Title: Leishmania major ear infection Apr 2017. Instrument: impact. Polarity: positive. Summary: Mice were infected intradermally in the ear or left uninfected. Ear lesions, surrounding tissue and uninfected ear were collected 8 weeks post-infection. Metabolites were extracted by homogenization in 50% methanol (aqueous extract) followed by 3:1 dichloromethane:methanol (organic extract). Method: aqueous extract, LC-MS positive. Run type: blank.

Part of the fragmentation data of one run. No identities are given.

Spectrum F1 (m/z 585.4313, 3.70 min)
171.0173  9,
197.0137  11,
213.0074  9,
229.0057  12,
231.0213  7,
247.0154  6,
283.1700  15,
395.2936  100,
396.2928  21,
455.2593  10,
471.2893  8,
567.4265  11,
583.3987  12,
585.4305  23

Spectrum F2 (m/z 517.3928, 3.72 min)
195.0017  15,
197.0150  72,
198.9944  47,
213.0099  80,
214.0098  16,
214.9889  36,
215.0258  16,
217.0036  41,
229.0042  70,
231.0214  36,
232.9991  60,
247.0157  100,
248.0143  21,
517.3914  23

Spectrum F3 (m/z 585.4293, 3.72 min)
197.0118  8,
214.9852  6,
233.0045  7,
234.1231  7,
247.0147  11,
283.1709  13,
395.2927  100,
396.2947  23,
397.2910  10,
455.2612  8,
567.4245  7,
583.3943  6,
583.8901  8,
585.4329  14

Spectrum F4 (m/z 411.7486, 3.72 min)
131.0068  15,
140.9936  11,
153.0068  21,
154.0014  12,
155.0233  23,
157.0031  19,
161.0157  15,
171.0184  100,
254.9997  12,
268.9786  16,
270.9964  13,
273.0112  12,
274.9865  11,
289.0202  14

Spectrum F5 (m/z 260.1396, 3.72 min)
116.0113  53,
124.0082  100,
125.0173  62,
133.0126  90,
136.9615  18,
154.9732  18,
168.9878  23,
171.0157  26,
172.0725  30,
172.9816  34,
186.9963  38,
228.1337  34,
237.0342  21,
251.0466  22

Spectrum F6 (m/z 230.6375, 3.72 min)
79.0286  38,
116.0103  50,
118.9506  28,
124.0100  57,
125.0152  100,
133.0149  37,
136.9640  30,
137.0143  33,
152.9947  31,
155.0252  37,
171.0161  49,
172.9790  27,
190.9924  27,
228.1326  63

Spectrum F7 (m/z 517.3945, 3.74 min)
195.0001  19,
197.0152  100,
198.9946  62,
213.0106  79,
214.9894  55,
217.0055  34,
229.0043  73,
230.0042  18,
231.0180  50,
232.9998  74,
247.0141  81,
248.0164  15,
249.0121  16,
517.3985  15

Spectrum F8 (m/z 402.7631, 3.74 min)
146.0116  15,
153.0052  24,
154.0083  22,
155.0229  45,
171.0177  100,
228.9890  22,
230.9698  16,
248.9810  17,
305.1941  38,
305.6915  19,
314.1963  29,
382.2503  46,
382.7502  29,
383.2493  16

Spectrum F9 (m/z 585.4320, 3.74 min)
213.0095  7,
229.0039  5,
231.0175  9,
232.9985  8,
283.1677  15,
357.1521  5,
395.2906  100,
396.2957  26,
397.2903  8,
455.2627  10,
471.2905  7,
583.3965  10,
583.8964  9,
585.4266  26

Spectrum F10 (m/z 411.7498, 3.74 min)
130.9975  21,
135.0027  23,
137.0143  17,
140.9896  24,
153.0089  22,
155.0219  69,
171.0187  100,
247.0118  15,
255.0037  68,
256.9828  22,
270.9936  17,
271.9972  18,
274.9926  31,
393.2432  16

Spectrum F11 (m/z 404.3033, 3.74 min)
77.0494  12,
79.0285  13,
153.0059  18,
155.0223  38,
171.0185  100,
186.9965  17,
247.0016  12,
305.1918  28,
305.6920  14,
314.1965  18,
314.6973  12,
382.2510  35,
382.7526  20,
383.2464  13

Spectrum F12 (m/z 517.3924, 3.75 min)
183.0007  16,
194.9990  15,
197.0157  97,
198.9950  54,
213.0100  92,
214.9898  55,
217.0053  35,
229.0042  79,
231.0201  58,
232.9984  71,
247.0156  100,
248.0135  16,
249.0077  17,
517.3945  40

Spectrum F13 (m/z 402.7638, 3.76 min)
137.0105  12,
146.0122  11,
153.0055  24,
155.0230  30,
162.0050  16,
171.0181  100,
172.0180  14,
228.9938  12,
305.1916  35,
305.6949  12,
314.1982  22,
382.2502  40,
382.7521  21,
383.2522  14

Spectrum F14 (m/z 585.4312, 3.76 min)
197.0145  10,
213.0087  11,
229.0014  8,
231.0135  6,
233.0000  7,
247.0137  8,
283.1674  12,
309.1834  6,
395.2918  100,
396.2962  39,
455.2564  6,
583.3909  8,
583.8970  6,
585.4335  18

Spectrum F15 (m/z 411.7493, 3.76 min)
121.0172  16,
131.0076  14,
133.0017  17,
134.9995  18,
142.9845  15,
143.0045  17,
153.0054  14,
155.0246  54,
171.0173  100,
172.0177  17,
233.0070  12,
255.0011  29,
270.9995  21,
273.0132  20

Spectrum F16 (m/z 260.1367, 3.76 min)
77.0484  30,
79.0281  18,
115.0037  22,
116.0115  57,
124.0081  95,
125.0152  60,
133.0135  100,
171.0182  38,
172.0729  18,
172.9829  31,
181.0755  28,
186.9974  35,
228.1333  58,
237.0318  21

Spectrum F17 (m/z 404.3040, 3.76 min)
79.0275  12,
137.0124  12,
153.0057  20,
154.0081  15,
155.0230  38,
157.0026  18,
162.0076  11,
171.0186  100,
305.1933  35,
305.6953  21,
314.1945  21,
382.2498  33,
382.7527  26,
383.2509  17

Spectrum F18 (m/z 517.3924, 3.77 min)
194.9989  19,
197.0165  90,
198.9935  40,
213.0102  90,
214.9902  50,
215.0271  14,
217.0044  32,
229.0047  71,
230.0040  16,
231.0187  41,
232.9996  63,
247.0149  100,
248.0132  16,
517.3950  14

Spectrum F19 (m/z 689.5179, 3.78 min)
184.0773  32,
240.9863  100,
241.9859  31,
254.9670  34,
255.0039  60,
256.9803  21,
258.9943  64,
268.9788  18,
270.9969  27,
272.9759  19,
274.9929  47,
353.1138  18,
465.2353  20,
687.4741  28

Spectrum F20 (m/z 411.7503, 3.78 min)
79.0282  29,
116.9901  47,
131.0064  37,
134.9984  26,
140.9907  28,
149.0145  30,
155.0229  71,
157.0039  50,
171.0187  100,
172.0194  24,
254.9659  45,
255.0002  54,
270.9928  26,
289.0052  33

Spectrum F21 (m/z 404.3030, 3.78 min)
133.0125  12,
137.0127  10,
153.0074  12,
155.0225  39,
171.0178  100,
172.0195  11,
183.0006  12,
251.1503  10,
305.1927  39,
305.6944  13,
314.1974  15,
382.2508  38,
382.7518  25,
383.2498  12

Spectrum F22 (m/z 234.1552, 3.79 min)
75.0323  19,
79.0281  16,
93.0455  33,
108.0234  37,
111.0573  18,
117.0281  63,
153.0091  17,
155.0230  49,
157.0057  28,
171.0180  100,
172.0175  22,
189.0279  26,
229.0124  19,
230.0049  24

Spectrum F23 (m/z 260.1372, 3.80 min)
77.0500  15,
93.0439  12,
116.0103  35,
124.0089  100,
125.0157  79,
133.0136  86,
154.9710  16,
171.0202  25,
172.0745  27,
172.9871  26,
181.0770  15,
187.0022  16,
228.1348  54,
251.0440  11

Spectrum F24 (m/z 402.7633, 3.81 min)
77.0493  18,
79.0285  15,
124.0089  14,
133.0133  20,
146.0139  14,
153.0047  17,
155.0227  43,
171.0182  100,
187.0007  22,
228.9933  14,
230.9692  17,
305.1916  44,
305.6921  16,
382.2481  21

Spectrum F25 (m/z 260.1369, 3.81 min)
77.0491  23,
116.0119  58,
124.0078  88,
125.0148  53,
133.0128  100,
136.9608  18,
152.9933  19,
154.9725  18,
168.9873  21,
172.0696  25,
172.9840  21,
186.9983  33,
228.1337  65,
251.0457  20

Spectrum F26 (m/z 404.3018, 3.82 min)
77.0491  15,
137.0132  18,
153.0036  23,
155.0229  48,
171.0173  100,
172.0179  15,
202.0750  15,
305.1922  45,
305.6956  17,
314.1968  22,
314.6970  15,
382.2502  46,
382.7520  28,
383.2479  18

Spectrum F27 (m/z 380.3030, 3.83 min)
77.0499  9,
137.0136  15,
153.0079  11,
154.0109  9,
155.0237  40,
157.0047  12,
171.0183  100,
172.0188  10,
173.0163  9,
230.9698  10,
248.9817  8,
251.1532  17,
305.1959  12,
363.2782  10

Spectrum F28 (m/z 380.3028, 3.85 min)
77.0492  7,
121.0200  7,
124.0075  7,
137.0133  16,
153.0069  20,
155.0237  33,
157.0037  9,
162.0067  9,
171.0177  100,
172.0157  10,
186.9985  11,
251.1525  12,
305.1905  10,
363.2738  7

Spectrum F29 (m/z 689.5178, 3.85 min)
184.0775  20,
240.9875  100,
241.9840  16,
242.9953  28,
254.9648  41,
255.0023  63,
256.9790  34,
257.0144  32,
258.9960  70,
270.9986  20,
273.0128  25,
274.9923  48,
353.1128  19,
687.4829  17

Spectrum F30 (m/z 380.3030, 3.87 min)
77.0486  6,
137.0123  13,
153.0063  18,
155.0240  24,
157.0010  12,
171.0179  100,
172.0176  8,
173.0146  6,
183.0024  6,
230.9676  5,
244.9833  6,
251.1522  14,
305.1906  11,
363.2740  7
